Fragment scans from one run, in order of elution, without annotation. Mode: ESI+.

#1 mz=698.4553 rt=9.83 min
vs (>50%): 698.454
s (15-50%): 355.072
m (4-15%): 87.044, 359.034, 371.099, 299.062, 676.462, 429.088, 223.064, 675.961, 73.047, 267.001, 281.055, 675.443, 158.965

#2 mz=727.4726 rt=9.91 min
vs (>50%): 727.477
s (15-50%): 87.044
m (4-15%): 704.982
w (<4%): 200.118, 725.489, 725.140, 704.467, 145.085, 261.173, 388.856

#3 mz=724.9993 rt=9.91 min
vs (>50%): 87.044
s (15-50%): 704.470, 200.122, 203.124, 319.219, 417.242

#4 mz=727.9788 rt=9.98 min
vs (>50%): 727.976
m (4-15%): 87.044, 725.153, 725.492, 203.128, 725.828, 145.090

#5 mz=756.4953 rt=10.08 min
vs (>50%): 756.496
s (15-50%): 87.046
m (4-15%): 203.127
w (<4%): 145.085, 733.994, 733.490, 99.081, 319.209

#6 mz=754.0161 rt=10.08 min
vs (>50%): 87.045
s (15-50%): 751.492, 203.129, 117.091, 733.512

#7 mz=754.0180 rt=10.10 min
vs (>50%): 87.044
s (15-50%): 733.986, 203.129
m (4-15%): 642.668, 752.504, 284.819, 145.088, 751.494

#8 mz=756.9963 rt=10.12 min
vs (>50%): 756.996
s (15-50%): 87.045
m (4-15%): 203.126
w (<4%): 200.122, 341.192, 417.248

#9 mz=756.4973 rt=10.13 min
vs (>50%): 756.494
m (4-15%): 87.045, 203.129
w (<4%): 200.121, 533.329, 475.285, 261.172, 733.496, 417.244, 754.522

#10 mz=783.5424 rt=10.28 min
vs (>50%): 87.046
s (15-50%): 203.129, 781.188, 417.249, 762.521, 783.544, 145.086, 763.032

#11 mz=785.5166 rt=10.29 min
vs (>50%): 785.516
s (15-50%): 87.044
m (4-15%): 782.195, 783.187, 783.867, 783.535, 203.127
w (<4%): 226.954, 200.125, 475.293, 765.502

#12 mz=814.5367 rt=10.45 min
vs (>50%): 814.536
s (15-50%): 87.045
m (4-15%): 81.031
w (<4%): 203.127, 261.173, 791.534, 200.121, 417.257, 319.212

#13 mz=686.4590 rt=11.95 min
vs (>50%): 686.457
s (15-50%): 158.965, 226.950
m (4-15%): 90.977, 87.046, 243.946, 670.795, 175.956, 649.413, 216.925

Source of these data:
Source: Mus musculus
Instrument: maXis
Study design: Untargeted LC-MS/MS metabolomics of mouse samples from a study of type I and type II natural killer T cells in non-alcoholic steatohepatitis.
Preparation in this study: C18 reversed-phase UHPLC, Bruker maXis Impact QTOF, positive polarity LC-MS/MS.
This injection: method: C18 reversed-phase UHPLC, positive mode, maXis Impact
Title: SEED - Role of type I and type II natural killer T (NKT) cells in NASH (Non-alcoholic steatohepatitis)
